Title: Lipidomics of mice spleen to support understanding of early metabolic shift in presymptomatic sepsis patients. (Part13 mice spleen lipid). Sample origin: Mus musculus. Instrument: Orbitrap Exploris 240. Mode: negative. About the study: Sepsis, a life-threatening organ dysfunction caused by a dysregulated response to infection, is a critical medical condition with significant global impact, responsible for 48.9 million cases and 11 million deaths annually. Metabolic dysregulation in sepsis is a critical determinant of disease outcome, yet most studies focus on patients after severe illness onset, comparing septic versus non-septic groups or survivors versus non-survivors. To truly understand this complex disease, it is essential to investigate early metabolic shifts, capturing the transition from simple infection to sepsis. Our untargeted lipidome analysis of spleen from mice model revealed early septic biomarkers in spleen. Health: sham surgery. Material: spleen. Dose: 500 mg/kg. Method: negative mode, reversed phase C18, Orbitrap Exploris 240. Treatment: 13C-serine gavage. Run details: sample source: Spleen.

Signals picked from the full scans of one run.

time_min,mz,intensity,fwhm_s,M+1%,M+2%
1.47,621.957,5.1e5,6,49,109
1.47,610.986,3.8e5,6,43,-
1.47,625.953,2.8e5,6,46,-
1.47,631.985,2.3e5,6,-,-
1.48,485.338,7.1e5,3,30,-
1.49,678.978,1.2e6,3,25,-
1.49,677.981,2.7e5,3,-,-
1.50,478.294,7.4e5,4,30,-
1.51,426.103,1.3e6,3,20,60
1.51,462.080,7.4e5,3,16,87
1.51,447.064,4.6e5,4,-,-
1.51,225.008,4.3e5,3,-,-
1.51,466.073,2.0e5,4,-,-
1.52,563.033,1.1e6,5,43,26
1.52,581.957,7.7e5,5,43,55
1.52,591.987,4.9e5,3,38,24
1.52,637.052,4.2e5,3,49,25
1.52,417.207,2.0e5,3,-,-
1.53,655.977,2.0e5,4,55,65
1.55,609.059,4.4e5,3,51,36
1.55,627.981,3.3e5,3,50,72
1.55,571.929,2.8e5,5,38,86
1.55,653.086,2.4e5,6,62,-
1.55,638.010,2.0e5,3,34,-
1.56,493.069,1.8e5,5,43,-
1.57,449.043,3.3e5,5,40,28
1.57,521.082,2.2e5,5,44,35
1.57,371.065,2.1e5,3,37,-
1.58,655.061,1.1e6,4,45,37
1.58,673.987,4.8e5,4,58,71
1.58,663.958,4.2e5,5,46,85
1.58,684.015,2.2e5,3,49,34
1.61,257.819,1.7e5,29,-,-
1.62,436.283,1.2e6,4,23,5
1.66,681.096,2.3e5,4,52,36
1.66,700.021,1.7e5,5,64,75
1.67,219.175,3.4e5,5,16,-
1.67,655.976,2.1e5,7,57,68
1.67,552.367,1.7e5,5,34,-
1.68,683.057,1.2e6,4,47,33
1.68,695.948,2.2e5,4,39,18
1.69,567.088,7.5e5,4,44,33
1.69,691.953,5.6e5,4,49,101
1.69,701.982,3.4e5,4,56,70
1.69,521.082,2.3e5,4,41,30
1.69,683.921,1.6e5,4,47,52
1.70,462.299,5.8e5,5,24,-
1.71,637.053,3.3e5,7,50,33
1.71,547.092,2.0e5,3,40,29
1.72,205.840,3.4e5,28,-,-
1.73,533.040,2.1e5,4,33,23
1.76,207.837,3.5e5,28,-,-
1.77,221.842,4.6e5,29,-,-
1.78,596.009,9.9e5,11,-,-
1.78,598.007,6.0e5,10,41,24
1.79,219.845,6.5e5,30,-,-
1.80,215.868,2.7e5,30,-,-
1.81,502.027,1.0e6,4,35,16
1.81,481.969,1.0e6,5,34,77
1.81,445.079,6.0e5,4,25,-
1.81,597.010,4.3e5,10,-,-
1.81,367.185,3.3e5,3,24,-
1.81,440.027,2.8e5,4,45,23
1.81,541.981,2.7e5,5,45,61
1.81,506.050,2.2e5,4,36,48
1.81,523.056,2.1e5,4,38,17
1.81,485.964,2.0e5,4,30,-
1.81,552.009,1.8e5,4,39,19
1.81,516.079,1.8e5,4,-,-
1.82,563.069,4.9e5,5,40,28
1.82,606.038,4.0e5,10,51,34
1.82,655.060,3.2e5,3,48,41
1.82,357.013,2.2e5,4,20,-
1.82,371.066,2.0e5,6,33,-
1.82,255.822,1.8e5,29,-,-
1.83,607.077,1.3e6,5,47,33
1.83,626.002,1.0e6,5,50,67
1.83,447.063,4.6e5,5,36,27
1.83,636.031,4.3e5,9,51,31
1.83,581.994,3.2e5,5,43,62
1.83,661.979,1.9e5,5,62,87
1.83,653.081,1.8e5,4,47,-
1.83,573.091,1.6e5,4,44,53
1.89,637.052,6.8e5,8,47,32
1.89,655.976,5.5e5,4,46,62
1.89,666.005,2.1e5,7,51,33
1.89,647.945,1.9e5,3,-,-
1.89,637.088,1.6e5,4,58,32
1.90,341.049,3.2e5,30,-,-
1.91,299.002,2.6e5,32,-,-
1.92,256.955,7.3e5,32,-,-
1.92,221.025,3.3e5,30,-,-
1.92,636.349,2.3e5,5,33,-
1.92,698.319,1.9e5,5,33,-
1.93,210.950,8.9e5,32,-,-
1.94,217.866,1.9e5,28,-,-
1.95,204.974,1.8e5,27,-,-
1.96,645.948,2.7e5,3,-,-
1.98,441.301,2.8e5,5,-,-
1.99,697.973,1.0e6,5,60,44
1.99,695.976,7.6e5,6,54,-
1.99,367.184,3.6e5,4,-,-
1.99,594.377,1.6e5,5,-,-
2.00,371.065,9.2e5,3,28,25
2.00,683.055,6.9e5,7,-,-
2.00,683.005,6.9e5,9,60,59
2.00,299.026,6.5e5,4,25,-
2.00,730.039,6.2e5,6,65,-
2.00,665.064,5.1e5,4,60,-
2.00,719.091,4.7e5,9,67,56
2.00,623.109,4.0e5,7,-,-
2.00,507.121,3.5e5,3,-,-
2.00,1184.171,3.1e5,4,66,61
2.00,1183.172,2.6e5,4,-,-
2.00,1159.170,2.3e5,5,-,-
2.00,738.015,2.2e5,9,-,-
2.00,638.834,2.1e5,5,-,-
2.00,681.024,2.0e5,6,-,-
2.01,203.087,1.1e6,4,-,-
2.01,701.086,8.4e5,6,64,49
2.01,664.059,6.3e5,5,-,-
2.01,625.104,6.1e5,6,-,-
2.01,695.109,5.9e5,5,52,34
2.01,563.129,5.8e5,4,-,-
2.01,675.024,5.5e5,8,49,-
2.01,299.044,4.4e5,4,-,-
2.01,667.116,4.2e5,7,51,42
2.01,723.009,4.2e5,8,54,-
2.01,201.071,3.6e5,3,-,-
2.01,635.059,3.2e5,4,-,-
2.01,203.074,2.9e5,6,-,-
2.01,624.109,2.7e5,6,-,-
2.01,618.058,2.2e5,4,-,-
2.01,227.493,2.0e5,5,-,-
2.01,714.033,1.6e5,9,-,-
2.02,607.137,1.3e6,5,61,32
2.02,561.131,1.0e6,5,-,-
2.02,668.032,6.0e5,8,48,-
2.02,298.047,5.1e5,5,-,-
2.02,658.004,5.0e5,8,50,-
2.02,560.135,4.4e5,4,-,-
2.02,678.062,3.4e5,7,-,-
2.02,606.140,3.3e5,4,-,-
2.02,625.030,2.8e5,5,-,-
2.02,615.118,2.6e5,5,60,79
2.02,748.044,2.5e5,6,76,76
2.02,508.876,2.2e5,5,-,-
2.02,243.053,2.0e5,5,-,-
2.02,1125.108,2.0e5,5,-,-
2.02,1158.168,1.9e5,6,-,-
2.02,705.005,1.8e5,8,-,-
2.03,1122.192,3.2e5,5,97,-
2.03,359.084,3.2e5,4,-,-
2.03,285.065,3.1e5,4,-,-
2.03,548.297,2.9e5,3,-,-
2.03,693.135,2.5e5,6,-,-
2.03,706.006,2.5e5,4,-,-
2.03,610.267,2.0e5,4,-,-
2.04,327.233,9.5e5,3,28,-
2.04,562.131,6.3e5,5,-,-
2.04,684.052,2.8e5,6,-,-
2.04,732.038,2.4e5,8,52,-
2.04,649.089,2.3e5,5,-,-
2.04,576.106,1.6e5,5,-,-
2.05,674.024,1.3e6,8,-,-
2.05,720.010,9.3e5,8,61,69
2.05,889.369,6.1e5,3,-,-
2.05,890.371,5.7e5,3,51,27
2.05,626.105,2.7e5,6,-,-
2.05,743.133,1.7e5,4,-,-
2.05,679.062,1.6e5,4,-,-
2.06,523.062,1.4e6,4,39,27
2.06,595.101,2.2e5,3,-,-
2.06,474.192,2.0e5,3,-,-
2.07,693.035,3.2e5,9,54,-
2.07,727.104,3.1e5,4,47,-
2.07,712.027,2.2e5,5,-,-
2.08,702.000,3.2e5,4,44,90
2.08,684.079,2.0e5,4,71,-
2.09,637.052,3.8e5,4,38,29
2.09,683.078,2.1e5,4,-,-
2.12,210.950,6.7e5,5,-,-
2.12,577.084,5.7e5,3,44,28
2.12,256.955,5.5e5,5,-,-
2.12,219.845,4.6e5,5,-,-
2.12,221.842,3.1e5,5,-,-
2.12,596.009,3.1e5,3,44,69
2.12,207.837,2.6e5,4,-,-
2.12,205.840,2.5e5,4,-,-
2.12,341.049,2.4e5,4,-,-
2.12,585.980,2.0e5,3,53,93
2.12,606.038,1.7e5,3,48,-
2.13,299.002,2.3e5,5,-,-
2.13,215.868,2.3e5,5,-,-
2.14,494.105,7.3e5,3,21,12
2.14,458.128,3.8e5,3,-,-
2.14,477.141,2.4e5,3,-,-
2.14,452.139,2.3e5,2,-,-
2.14,513.118,2.0e5,4,-,-
2.15,595.101,1.2e6,5,53,40
2.15,671.099,8.5e5,3,62,46
2.15,523.062,8.0e5,3,43,32
2.16,429.266,2.8e5,7,27,-
2.17,304.914,1.5e6,35,6,4
2.17,507.121,1.4e6,8,41,25
2.17,421.226,9.1e5,5,24,-
2.17,297.153,6.4e5,5,19,-
2.17,265.148,4.6e5,5,13,-
2.17,277.184,4.5e5,4,12,-
2.17,288.936,4.1e5,18,13,-
2.17,429.195,3.9e5,4,39,-
2.17,495.221,3.6e5,7,-,-
2.17,365.246,3.1e5,3,-,-
2.17,291.200,2.8e5,5,-,-
2.17,235.926,2.3e5,18,-,-
2.17,293.179,2.2e5,5,19,-
2.17,309.174,2.0e5,4,-,-
2.17,575.197,1.9e5,5,-,-
2.17,320.886,1.7e5,12,-,-
2.17,734.106,1.6e5,5,35,-
2.17,802.094,1.6e5,5,28,-
2.18,311.169,1.5e6,5,19,4
2.18,325.184,1.4e6,5,19,4
2.18,339.200,7.9e5,5,21,-
2.18,752.510,6.4e5,4,42,10
2.18,417.244,6.1e5,6,21,10
2.18,474.192,5.4e5,6,25,-
2.18,604.150,4.4e5,5,28,-
2.18,735.520,4.0e5,3,42,-
2.18,672.137,3.6e5,5,31,-
2.18,683.504,3.3e5,5,39,13
2.18,372.901,3.0e5,23,-,-
2.18,373.045,3.0e5,7,-,-
2.18,542.179,2.3e5,6,29,-
2.18,570.846,2.3e5,23,-,-
2.18,248.900,2.3e5,8,-,-
2.18,305.215,1.9e5,4,-,-
2.18,367.243,1.6e5,3,-,-
2.18,357.013,1.6e5,6,37,-
2.20,431.032,2.2e5,9,39,27
2.21,464.163,9.1e5,8,34,27
2.21,803.396,3.7e5,6,76,81
2.21,801.400,3.1e5,6,65,-
2.21,221.025,2.9e5,16,-,-
2.21,513.226,2.1e5,7,24,-
2.21,367.228,1.6e5,5,-,-
2.23,303.233,7.0e5,3,23,-
2.23,465.207,3.0e5,3,-,-
2.23,449.043,1.8e5,4,43,-
2.24,494.105,6.8e5,5,26,12
2.24,300.026,4.2e5,3,-,-
2.24,458.128,3.8e5,5,30,-
2.24,301.023,3.2e5,3,-,-
2.24,859.345,2.8e5,3,68,47
2.24,477.141,2.6e5,5,-,-
2.24,452.139,2.5e5,5,24,-
2.24,1043.171,2.4e5,3,100,95
2.24,513.117,1.9e5,5,22,76
2.24,225.897,1.7e5,8,-,-
2.24,203.074,1.6e5,5,-,-
2.25,584.078,8.1e5,3,49,31
2.25,666.005,5.6e5,4,61,34
2.25,680.057,3.2e5,4,54,-
2.25,717.104,3.0e5,4,70,51
2.25,464.074,2.9e5,3,-,-
2.25,466.071,2.8e5,3,-,-
2.26,637.050,1.3e6,3,58,36
2.26,655.976,9.5e5,4,56,77
2.26,655.063,2.2e5,5,68,-
2.27,785.092,9.9e5,3,67,-
2.27,707.076,5.4e5,4,56,89
2.27,734.095,4.9e5,4,66,54
2.27,670.030,4.6e5,5,54,-
2.27,645.948,4.4e5,4,44,96
2.27,816.021,3.8e5,3,60,41
2.27,493.242,3.2e5,8,-,-
2.27,591.118,2.8e5,3,35,28
2.27,711.074,1.7e5,4,-,-
2.28,651.105,1.5e6,5,50,20
2.28,299.002,2.4e5,6,-,-
2.28,573.090,2.4e5,5,40,64
2.28,537.114,2.3e5,5,55,29
2.28,681.096,1.6e5,3,52,-
2.28,600.109,1.6e5,3,49,-
2.29,672.005,1.1e6,3,52,67
2.29,787.067,8.5e5,4,78,66
2.29,805.993,7.8e5,4,69,95
2.29,210.950,7.0e5,7,-,-
2.29,682.034,5.9e5,3,26,19
2.29,219.845,5.6e5,6,-,-
2.29,256.955,5.5e5,7,-,-
2.29,221.842,3.5e5,5,-,-
2.29,795.964,2.8e5,3,48,94
2.29,683.057,2.3e5,5,70,40
2.29,217.865,1.9e5,5,-,-
2.29,693.950,1.7e5,3,-,-
2.30,663.973,4.6e5,3,49,39
2.30,661.978,4.5e5,3,-,-
2.30,660.001,3.2e5,5,48,-
2.30,207.837,2.6e5,6,-,-
2.30,341.049,2.5e5,5,-,-
2.30,215.868,2.2e5,7,-,-
2.35,549.090,1.3e6,6,58,48
2.35,464.315,7.5e5,5,-,-
2.35,627.067,5.6e5,6,50,-
2.35,1015.125,4.4e5,5,99,-
2.35,645.073,4.4e5,5,-,-
2.35,532.122,2.2e5,5,-,-
2.36,417.071,1.1e6,4,38,-
2.36,608.987,9.0e5,5,52,66
2.36,533.117,8.4e5,5,54,36
2.36,947.197,8.2e5,3,79,83
2.36,203.074,6.9e5,5,-,-
2.36,619.016,6.9e5,5,-,-
2.36,1012.128,5.9e5,7,97,-
2.36,561.040,3.5e5,3,-,-
2.36,593.096,3.5e5,6,-,-
2.36,621.091,3.4e5,5,-,-
2.37,583.986,1.0e6,5,42,-
2.37,594.014,7.5e5,6,-,-
2.37,591.137,6.0e5,5,45,-
2.37,371.066,5.8e5,5,-,-
2.37,201.071,5.0e5,4,-,-
2.37,656.020,4.0e5,7,-,-
2.37,445.084,3.3e5,7,-,-
2.37,227.494,3.1e5,5,-,-
2.37,647.070,3.0e5,4,-,-
2.37,663.997,3.0e5,10,-,-
2.37,610.061,2.7e5,6,-,-
2.37,249.978,2.3e5,22,-,-
2.38,1014.125,7.7e5,5,-,-
2.38,551.011,5.3e5,5,52,56
2.38,544.038,5.2e5,6,-,-
2.38,551.147,3.9e5,5,-,-
2.38,232.764,2.5e5,9,-,-
2.39,811.319,7.1e5,3,-,-
2.39,812.320,6.5e5,3,56,-
2.39,645.991,5.7e5,6,54,105
2.40,521.083,3.5e5,2,-,-
2.41,1022.155,4.1e5,3,98,92
2.41,321.904,1.8e5,19,-,-
2.42,717.105,1.5e6,4,63,42
2.42,785.092,7.6e5,3,57,-
2.42,797.962,6.8e5,4,56,44
2.42,707.076,4.9e5,3,-,-
2.42,652.044,4.6e5,4,66,-
2.42,709.074,4.0e5,4,52,53
2.42,708.076,3.7e5,3,-,-
2.42,734.095,2.5e5,3,66,61
2.42,691.997,2.0e5,3,-,-
2.42,681.969,1.6e5,3,-,-
2.42,857.325,1.6e5,3,-,-
2.43,595.095,8.7e5,5,43,36
2.43,787.064,8.5e5,5,72,62
2.43,623.955,7.3e5,9,48,54
2.43,635.981,6.8e5,4,39,-
2.43,795.964,5.8e5,4,69,-
2.43,805.993,5.4e5,4,80,90
2.43,621.957,5.3e5,4,52,-
2.43,656.068,2.5e5,3,63,54
2.43,373.045,2.4e5,6,-,-
2.43,1060.129,2.3e5,2,46,-
2.43,637.142,1.9e5,3,-,-
2.43,666.096,1.8e5,2,-,-
2.43,629.988,1.8e5,5,60,-
2.43,638.143,1.6e5,3,-,-
2.43,683.965,1.6e5,3,-,-
2.44,670.028,1.1e6,4,45,64
2.44,659.999,5.7e5,5,56,102
2.44,680.057,4.6e5,5,49,31
2.44,674.025,2.4e5,5,-,-
2.47,235.926,1.7e5,31,-,-
2.51,547.092,4.6e5,8,36,-
2.51,566.017,2.0e5,4,44,-
2.53,256.955,5.9e5,29,-,-
2.55,729.995,1.6e5,9,67,65
2.57,207.837,3.8e5,27,-,-
2.57,711.072,1.7e5,11,52,42
2.60,625.983,2.6e5,5,47,61
2.60,615.955,2.5e5,5,49,91
2.61,607.059,6.9e5,5,43,28
2.63,468.150,2.2e5,5,27,61
2.63,504.128,2.1e5,5,26,85
2.63,547.092,1.7e5,5,35,-
2.66,680.057,1.6e5,5,52,-
2.68,409.311,4.0e5,4,30,-
2.68,785.093,1.6e5,4,62,-
2.69,465.304,9.0e5,5,30,4
2.69,671.099,4.4e5,5,55,40
2.69,221.025,2.5e5,31,-,-
2.69,299.002,2.2e5,29,8,-
2.77,205.840,3.6e5,27,-,-
2.78,210.950,6.7e5,29,-,-
2.79,217.866,1.8e5,27,-,-
2.79,547.092,1.7e5,4,44,-
2.80,651.104,9.8e5,5,49,37
2.80,670.028,6.9e5,5,50,66
2.81,221.842,4.4e5,27,-,-
2.81,680.057,3.4e5,5,60,38
2.81,341.049,2.7e5,29,-,-
